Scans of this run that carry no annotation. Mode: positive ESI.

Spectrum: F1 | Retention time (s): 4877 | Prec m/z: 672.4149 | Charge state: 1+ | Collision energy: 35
#ProductMz, Height
655.171, 1.000
613.780, 0.564
637.711, 0.546
331.087, 0.478
630.346, 0.423
413.152, 0.407
332.113, 0.402
615.131, 0.392
314.358, 0.376
293.155, 0.375
641.342, 0.365
427.398, 0.344
623.779, 0.341
564.615, 0.333

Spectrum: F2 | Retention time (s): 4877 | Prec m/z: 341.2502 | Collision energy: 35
#ProductMz, Height
323.244, 1.000
247.217, 0.062

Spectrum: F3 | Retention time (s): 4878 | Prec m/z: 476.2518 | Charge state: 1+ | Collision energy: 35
#ProductMz, Height
370.011, 1.000
271.029, 0.688
351.947, 0.608
273.060, 0.554
350.893, 0.392
276.912, 0.318
396.448, 0.294
460.551, 0.289
368.891, 0.288
441.402, 0.264
433.272, 0.216
307.162, 0.182
272.118, 0.174
269.112, 0.172

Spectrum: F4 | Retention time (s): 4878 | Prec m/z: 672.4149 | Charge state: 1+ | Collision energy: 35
#ProductMz, Height
655.401, 1.000
332.109, 0.589
331.082, 0.413
629.480, 0.408
451.360, 0.372
587.203, 0.370
511.484, 0.300
501.669, 0.290
615.654, 0.290
599.659, 0.279
652.103, 0.271
620.373, 0.252
613.459, 0.245
656.350, 0.231

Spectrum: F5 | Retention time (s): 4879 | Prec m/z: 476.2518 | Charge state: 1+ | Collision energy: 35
#ProductMz, Height
459.293, 1.000
459.963, 0.631
370.113, 0.575
431.382, 0.378
319.089, 0.336
271.153, 0.336
419.147, 0.322
273.067, 0.297
403.269, 0.290
352.076, 0.275
377.360, 0.258
389.270, 0.198
345.031, 0.182
298.358, 0.174

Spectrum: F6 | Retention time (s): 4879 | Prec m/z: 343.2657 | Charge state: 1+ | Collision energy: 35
#ProductMz, Height
325.171, 1.000
307.241, 0.076

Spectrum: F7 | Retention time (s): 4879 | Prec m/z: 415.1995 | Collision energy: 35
#ProductMz, Height
397.338, 1.000
340.892, 0.271
396.487, 0.249
323.077, 0.220
255.042, 0.175
369.150, 0.165
254.168, 0.139
223.019, 0.135
209.118, 0.122
283.130, 0.120
329.660, 0.119
378.978, 0.099
271.226, 0.095
326.953, 0.092

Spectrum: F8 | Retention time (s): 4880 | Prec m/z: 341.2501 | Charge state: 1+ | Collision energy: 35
#ProductMz, Height
323.216, 1.000
247.250, 0.041

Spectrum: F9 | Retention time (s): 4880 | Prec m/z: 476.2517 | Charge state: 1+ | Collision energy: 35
#ProductMz, Height
459.538, 1.000
370.113, 0.296
352.090, 0.202
271.189, 0.172
273.148, 0.132
389.284, 0.078
441.379, 0.075
403.335, 0.070
350.922, 0.068
417.502, 0.056
326.953, 0.049
315.304, 0.045
188.919, 0.045

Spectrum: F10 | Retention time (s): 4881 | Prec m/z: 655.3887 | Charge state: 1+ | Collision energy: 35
#ProductMz, Height
515.309, 1.000
638.509, 0.583
335.405, 0.214
613.144, 0.113
304.352, 0.102
558.537, 0.095

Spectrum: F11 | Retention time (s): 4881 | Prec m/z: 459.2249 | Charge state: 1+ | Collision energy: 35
#ProductMz, Height
441.115, 1.000
329.216, 0.813
175.141, 0.395
385.298, 0.380
224.865, 0.323
301.205, 0.314
413.170, 0.300
255.008, 0.268
399.305, 0.268
197.032, 0.233
431.200, 0.228
443.451, 0.219
253.083, 0.217
297.214, 0.206

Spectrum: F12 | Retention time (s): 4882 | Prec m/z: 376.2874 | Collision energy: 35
#ProductMz, Height
358.258, 1.000
359.193, 0.560
285.087, 0.367
320.124, 0.232
341.184, 0.231
340.306, 0.211
327.096, 0.209
330.286, 0.196
348.135, 0.195
332.339, 0.194
255.113, 0.180
278.107, 0.132
344.251, 0.112
314.701, 0.106

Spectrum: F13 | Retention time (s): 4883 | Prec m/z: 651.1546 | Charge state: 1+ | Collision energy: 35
#ProductMz, Height
271.099, 1.000
519.228, 0.573
433.027, 0.059
565.017, 0.048

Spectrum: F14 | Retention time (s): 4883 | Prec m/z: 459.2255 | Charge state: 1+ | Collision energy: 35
#ProductMz, Height
441.305, 1.000
413.279, 0.386
354.662, 0.342
364.700, 0.287
254.978, 0.285
211.264, 0.280
371.266, 0.254
270.998, 0.221
385.406, 0.219
263.077, 0.217
269.160, 0.174
442.096, 0.169
311.741, 0.158
310.100, 0.137

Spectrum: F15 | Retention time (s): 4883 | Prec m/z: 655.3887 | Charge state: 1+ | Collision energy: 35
#ProductMz, Height
515.475, 1.000
638.635, 0.245
335.392, 0.159
637.851, 0.150
613.189, 0.064
453.808, 0.040

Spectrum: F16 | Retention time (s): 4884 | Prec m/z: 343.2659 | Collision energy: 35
#ProductMz, Height
325.215, 1.000
307.295, 0.057

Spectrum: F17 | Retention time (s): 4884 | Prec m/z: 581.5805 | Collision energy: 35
#ProductMz, Height
563.155, 1.000
535.497, 0.294
391.272, 0.210
521.190, 0.195
564.171, 0.172
381.388, 0.152
288.216, 0.143
495.482, 0.143
474.249, 0.135
522.338, 0.127
489.217, 0.124
351.250, 0.123
290.917, 0.113
483.675, 0.109

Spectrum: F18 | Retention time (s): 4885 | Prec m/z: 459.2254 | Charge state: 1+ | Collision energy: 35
#ProductMz, Height
441.273, 1.000
385.301, 0.786
413.429, 0.460
277.283, 0.418
399.298, 0.305
287.060, 0.258
200.850, 0.242
327.327, 0.236
271.313, 0.226
375.665, 0.192
449.750, 0.187
423.287, 0.172
311.011, 0.168
247.154, 0.164

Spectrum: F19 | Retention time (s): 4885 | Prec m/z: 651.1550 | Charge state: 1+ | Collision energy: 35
#ProductMz, Height
271.061, 1.000
519.055, 0.581
565.122, 0.051
433.202, 0.041

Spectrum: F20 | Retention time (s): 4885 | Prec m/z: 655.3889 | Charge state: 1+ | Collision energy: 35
#ProductMz, Height
515.313, 1.000
638.350, 0.618
335.256, 0.113
304.305, 0.078
339.246, 0.070
613.351, 0.055
464.469, 0.047
567.516, 0.041
351.388, 0.040

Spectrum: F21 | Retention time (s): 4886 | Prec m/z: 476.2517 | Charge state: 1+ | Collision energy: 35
#ProductMz, Height
337.331, 1.000
460.173, 0.996
460.811, 0.784
370.937, 0.615
459.549, 0.196
369.068, 0.115
353.247, 0.099
351.088, 0.096
417.068, 0.086
415.263, 0.076
274.020, 0.076
456.038, 0.062
308.056, 0.062
277.043, 0.061

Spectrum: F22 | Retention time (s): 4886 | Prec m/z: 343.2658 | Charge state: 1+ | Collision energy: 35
#ProductMz, Height
325.205, 1.000
307.357, 0.055

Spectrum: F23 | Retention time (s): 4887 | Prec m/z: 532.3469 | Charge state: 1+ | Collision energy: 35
#ProductMz, Height
514.455, 1.000
515.354, 0.728
497.230, 0.582
353.293, 0.543
335.417, 0.539
454.366, 0.253
474.089, 0.237
261.197, 0.161
459.315, 0.160
227.276, 0.158
377.408, 0.144
504.291, 0.143
297.328, 0.138
456.895, 0.138

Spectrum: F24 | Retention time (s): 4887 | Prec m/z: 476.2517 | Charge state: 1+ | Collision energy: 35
#ProductMz, Height
460.327, 1.000
337.397, 0.598
461.100, 0.417
370.099, 0.205
352.842, 0.194
370.923, 0.185
351.217, 0.183
459.708, 0.173
442.882, 0.121
278.938, 0.110
346.163, 0.110
369.053, 0.092
190.903, 0.065
278.065, 0.062

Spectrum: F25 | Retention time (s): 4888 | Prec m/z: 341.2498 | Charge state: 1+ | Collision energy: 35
#ProductMz, Height
325.252, 1.000
307.189, 0.077

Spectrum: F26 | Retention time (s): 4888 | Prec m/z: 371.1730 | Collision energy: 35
#ProductMz, Height
352.801, 1.000
354.996, 0.551
326.157, 0.178
336.248, 0.161
335.197, 0.133
339.379, 0.118
311.184, 0.091
261.214, 0.089
362.393, 0.079
281.010, 0.078
187.824, 0.070
110.971, 0.068
342.972, 0.066
309.058, 0.062

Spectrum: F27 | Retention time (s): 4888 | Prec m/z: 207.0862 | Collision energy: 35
#ProductMz, Height
189.011, 1.000
151.059, 0.912
133.008, 0.550
145.051, 0.314
128.851, 0.312
146.901, 0.276
88.976, 0.178
176.057, 0.174
110.932, 0.122
177.098, 0.113
179.087, 0.088
160.962, 0.059
68.917, 0.056
148.941, 0.051

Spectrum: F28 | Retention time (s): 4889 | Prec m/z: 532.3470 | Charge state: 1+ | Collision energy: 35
#ProductMz, Height
514.542, 1.000
497.250, 0.639
486.529, 0.534
374.971, 0.469
479.327, 0.415
451.421, 0.312
325.923, 0.291
487.510, 0.290
476.221, 0.271
419.876, 0.270
335.282, 0.260
353.202, 0.244
399.795, 0.243
425.399, 0.240

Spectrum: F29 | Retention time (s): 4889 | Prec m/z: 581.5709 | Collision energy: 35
#ProductMz, Height
563.550, 1.000
523.419, 0.480
545.218, 0.403
493.256, 0.298
562.944, 0.283
507.197, 0.253
281.283, 0.229
533.225, 0.217
535.331, 0.213
339.399, 0.208
449.933, 0.204
341.194, 0.185
564.427, 0.181
481.211, 0.176

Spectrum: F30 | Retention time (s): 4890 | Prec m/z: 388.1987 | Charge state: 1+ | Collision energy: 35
#ProductMz, Height
371.306, 1.000
370.405, 0.966
135.065, 0.583
209.137, 0.404
312.678, 0.372
369.757, 0.300
169.057, 0.255
325.269, 0.232
339.402, 0.219
343.029, 0.171
178.128, 0.170
329.250, 0.145
241.931, 0.137
256.047, 0.132

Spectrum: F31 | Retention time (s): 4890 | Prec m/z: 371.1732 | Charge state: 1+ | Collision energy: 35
#ProductMz, Height
353.298, 1.000
352.324, 0.281
336.281, 0.250
355.134, 0.131
255.117, 0.120
221.113, 0.109
266.883, 0.086
282.857, 0.083
177.157, 0.082
324.963, 0.078
279.255, 0.075
342.948, 0.073
363.072, 0.069
178.053, 0.061

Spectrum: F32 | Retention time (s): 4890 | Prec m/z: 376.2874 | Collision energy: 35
#ProductMz, Height
358.251, 1.000
359.149, 0.625
341.075, 0.618
331.359, 0.451
320.289, 0.428
376.285, 0.420
327.058, 0.316
192.071, 0.264
348.380, 0.240
230.264, 0.216
291.236, 0.201
345.116, 0.194
270.866, 0.178
299.287, 0.168

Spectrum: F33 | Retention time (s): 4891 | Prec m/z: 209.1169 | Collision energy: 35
#ProductMz, Height
194.038, 1.000
168.045, 0.375
181.120, 0.112
177.055, 0.088

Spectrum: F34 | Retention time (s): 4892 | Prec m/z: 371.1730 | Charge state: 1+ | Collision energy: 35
#ProductMz, Height
353.166, 1.000
352.261, 0.249
335.211, 0.234
355.157, 0.231
208.956, 0.097
339.046, 0.093
238.805, 0.075
354.263, 0.061
183.128, 0.057
187.141, 0.052
343.385, 0.052
336.092, 0.051
356.246, 0.048
258.782, 0.046

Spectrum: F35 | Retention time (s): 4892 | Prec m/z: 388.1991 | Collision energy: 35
#ProductMz, Height
371.302, 1.000
342.221, 0.342
328.296, 0.314
135.036, 0.313
346.152, 0.312
353.064, 0.294
227.172, 0.287
222.087, 0.211
321.727, 0.178
369.390, 0.171
253.190, 0.148
361.418, 0.130
360.119, 0.130
195.225, 0.126

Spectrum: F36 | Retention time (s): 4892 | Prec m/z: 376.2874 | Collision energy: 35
#ProductMz, Height
358.693, 1.000
357.876, 0.605
340.977, 0.316
327.228, 0.251
312.804, 0.240
255.263, 0.186
346.388, 0.162
355.143, 0.155
362.305, 0.153
297.339, 0.140
320.080, 0.138
281.857, 0.122
329.038, 0.105
334.915, 0.099

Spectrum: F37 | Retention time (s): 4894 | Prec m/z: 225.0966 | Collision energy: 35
#ProductMz, Height
207.041, 1.000
184.001, 0.596
182.939, 0.266
189.100, 0.234
197.030, 0.202
165.032, 0.192
178.975, 0.164
209.060, 0.152
147.017, 0.120
105.040, 0.116
169.101, 0.115
208.062, 0.113
193.092, 0.095
177.934, 0.076

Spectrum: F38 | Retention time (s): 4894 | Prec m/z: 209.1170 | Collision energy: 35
#ProductMz, Height
193.990, 1.000
168.011, 0.374
181.056, 0.109
177.072, 0.065

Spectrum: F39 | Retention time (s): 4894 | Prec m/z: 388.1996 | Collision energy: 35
#ProductMz, Height
370.095, 1.000
371.188, 0.871
134.982, 0.397
282.874, 0.324
205.064, 0.309
353.202, 0.300
230.238, 0.276
326.327, 0.247
352.195, 0.225
356.951, 0.206
160.873, 0.182
255.043, 0.173
132.954, 0.171
341.662, 0.166

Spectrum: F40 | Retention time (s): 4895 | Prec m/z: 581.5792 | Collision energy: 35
#ProductMz, Height
563.399, 1.000
545.231, 0.255
537.472, 0.188
463.351, 0.166
521.395, 0.165
564.672, 0.152
327.314, 0.135
287.167, 0.127
371.158, 0.115
449.247, 0.106
267.326, 0.103
493.376, 0.098
431.100, 0.092
509.322, 0.090

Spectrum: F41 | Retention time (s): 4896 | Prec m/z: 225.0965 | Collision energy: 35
#ProductMz, Height
207.010, 1.000
183.840, 0.476
182.887, 0.313
189.124, 0.215
209.083, 0.152
210.132, 0.136
165.070, 0.128
179.063, 0.103
197.212, 0.100
169.171, 0.074
208.113, 0.064
104.974, 0.057
147.108, 0.055
163.007, 0.046

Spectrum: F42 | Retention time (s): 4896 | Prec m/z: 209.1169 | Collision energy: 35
#ProductMz, Height
194.019, 1.000
168.014, 0.429
181.081, 0.137
177.022, 0.086

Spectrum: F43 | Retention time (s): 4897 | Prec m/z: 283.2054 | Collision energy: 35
#ProductMz, Height
265.166, 1.000
237.082, 0.193
149.070, 0.142
190.979, 0.139
247.301, 0.123
225.256, 0.122
173.178, 0.117
209.043, 0.112
255.230, 0.106
159.183, 0.095
135.042, 0.094
223.230, 0.068
239.273, 0.062
227.076, 0.062

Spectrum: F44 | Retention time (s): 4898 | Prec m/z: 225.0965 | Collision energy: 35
#ProductMz, Height
207.009, 1.000
183.946, 0.429
183.101, 0.327
197.067, 0.232
189.176, 0.223
210.177, 0.182
168.998, 0.167
209.039, 0.138
208.100, 0.123
165.053, 0.111
167.076, 0.108
146.985, 0.082
179.159, 0.074
137.157, 0.060

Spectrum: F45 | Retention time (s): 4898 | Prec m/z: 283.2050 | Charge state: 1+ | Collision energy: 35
#ProductMz, Height
265.155, 1.000
225.089, 0.196
236.962, 0.152
191.110, 0.133
135.052, 0.123
209.079, 0.121
173.170, 0.104
247.220, 0.093
149.144, 0.087
223.174, 0.080
94.969, 0.074
199.196, 0.068
159.151, 0.066
239.248, 0.061

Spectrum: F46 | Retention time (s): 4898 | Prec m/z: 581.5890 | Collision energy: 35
#ProductMz, Height
563.319, 1.000
535.210, 0.129
521.407, 0.109
286.913, 0.098
409.446, 0.096
479.546, 0.079
275.299, 0.078
349.353, 0.074
441.439, 0.073
277.060, 0.068
451.468, 0.068
531.399, 0.067
373.062, 0.064
393.082, 0.062

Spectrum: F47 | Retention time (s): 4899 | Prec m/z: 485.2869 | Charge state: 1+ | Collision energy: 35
#ProductMz, Height
467.485, 1.000
427.092, 0.905
411.308, 0.822
353.150, 0.820
440.459, 0.661
385.069, 0.636
234.953, 0.409
443.841, 0.379
195.201, 0.353
318.124, 0.328
439.009, 0.312
266.945, 0.274
310.780, 0.274
409.651, 0.250

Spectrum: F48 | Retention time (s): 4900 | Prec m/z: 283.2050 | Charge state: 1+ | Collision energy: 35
#ProductMz, Height
265.203, 1.000
237.167, 0.217
135.056, 0.139
191.116, 0.122
225.175, 0.120
149.057, 0.119
255.180, 0.112
173.082, 0.112
223.205, 0.109
209.160, 0.101
247.309, 0.097
118.976, 0.082
213.228, 0.073
144.988, 0.073

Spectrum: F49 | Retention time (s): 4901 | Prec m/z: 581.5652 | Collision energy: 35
#ProductMz, Height
563.516, 1.000
562.792, 0.408
335.292, 0.332
521.331, 0.329
463.342, 0.326
433.406, 0.255
451.384, 0.214
409.387, 0.214
407.302, 0.212
545.204, 0.199
535.857, 0.196
379.444, 0.188
209.107, 0.183
310.810, 0.175

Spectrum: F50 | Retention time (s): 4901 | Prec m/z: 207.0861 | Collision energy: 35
#ProductMz, Height
151.052, 1.000
189.100, 0.912
133.035, 0.463
145.069, 0.307
128.909, 0.279
88.865, 0.212
146.901, 0.178
176.073, 0.153
177.050, 0.093
111.012, 0.086
192.016, 0.065
161.025, 0.061
148.991, 0.056
179.039, 0.052

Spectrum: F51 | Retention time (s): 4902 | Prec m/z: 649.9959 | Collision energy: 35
#ProductMz, Height
631.438, 1.000
271.140, 0.923
593.165, 0.744
589.311, 0.533
591.269, 0.277
435.682, 0.261
563.469, 0.256
632.705, 0.221
299.326, 0.221
387.320, 0.216
280.846, 0.208
377.281, 0.205
277.044, 0.185
272.020, 0.185

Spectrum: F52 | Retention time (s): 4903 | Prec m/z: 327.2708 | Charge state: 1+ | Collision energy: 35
#ProductMz, Height
311.321, 1.000
252.995, 0.612
250.919, 0.239
269.061, 0.179
255.239, 0.115
174.925, 0.093
283.154, 0.090
297.287, 0.086
215.209, 0.079
293.131, 0.073
287.958, 0.062
98.985, 0.061
181.190, 0.053
264.936, 0.048

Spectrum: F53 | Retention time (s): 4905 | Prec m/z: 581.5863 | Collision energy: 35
#ProductMz, Height
563.522, 1.000
521.335, 0.711
507.422, 0.423
562.873, 0.417
508.512, 0.317
358.267, 0.301
522.193, 0.291
459.238, 0.282
295.079, 0.270
349.294, 0.257
350.889, 0.256
465.438, 0.250
323.311, 0.245
413.005, 0.243

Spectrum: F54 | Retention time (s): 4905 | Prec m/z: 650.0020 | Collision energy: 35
#ProductMz, Height
271.064, 1.000
631.274, 0.781
277.200, 0.284
405.245, 0.270
592.549, 0.248
503.366, 0.245
632.463, 0.241
379.186, 0.230
475.215, 0.209
311.298, 0.203
477.672, 0.201
292.979, 0.193
564.104, 0.170
557.159, 0.133

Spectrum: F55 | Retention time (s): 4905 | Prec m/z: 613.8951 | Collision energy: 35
#ProductMz, Height
595.338, 1.000
596.441, 0.487
555.493, 0.382
481.429, 0.381
581.623, 0.333
425.432, 0.318
383.304, 0.286
398.758, 0.285
539.237, 0.259
409.409, 0.210
413.253, 0.205
450.357, 0.191
423.447, 0.191
517.251, 0.185

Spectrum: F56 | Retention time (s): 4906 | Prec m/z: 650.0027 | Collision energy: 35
#ProductMz, Height
271.110, 1.000
631.464, 0.297
277.197, 0.169
272.028, 0.151
233.137, 0.127
433.433, 0.126
417.285, 0.126
189.167, 0.104
589.439, 0.102
474.921, 0.102
405.780, 0.101
519.356, 0.098
559.397, 0.095
504.304, 0.089

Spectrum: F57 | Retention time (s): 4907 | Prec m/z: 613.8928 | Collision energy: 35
#ProductMz, Height
595.169, 1.000
553.230, 0.407
596.448, 0.370
482.900, 0.302
309.093, 0.286
483.503, 0.255
429.170, 0.254
484.979, 0.243
423.421, 0.204
279.109, 0.188
511.380, 0.165
568.367, 0.162
546.520, 0.162
539.211, 0.150

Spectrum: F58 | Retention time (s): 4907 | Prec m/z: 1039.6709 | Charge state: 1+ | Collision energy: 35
#ProductMz, Height
520.381, 1.000
502.431, 0.320
534.470, 0.109
623.195, 0.074

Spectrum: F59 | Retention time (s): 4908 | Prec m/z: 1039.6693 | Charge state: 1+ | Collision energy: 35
#ProductMz, Height
520.307, 1.000
502.349, 0.341
623.372, 0.072
534.389, 0.070

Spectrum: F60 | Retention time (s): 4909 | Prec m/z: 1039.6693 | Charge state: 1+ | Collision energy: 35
#ProductMz, Height
520.334, 1.000
521.445, 0.830
502.335, 0.285
503.482, 0.251
624.269, 0.085
981.522, 0.054
623.282, 0.040

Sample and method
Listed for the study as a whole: Petroselinum crispum, blank sample
Acquired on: LTQ-FT (Thermo Fisher Scientific)
Run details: treatment: greenhouse grown; cultivar: Paramount; organism: Petroselinum crispum; tissue: shoot
Dataset: LC-MS analysis of parsley
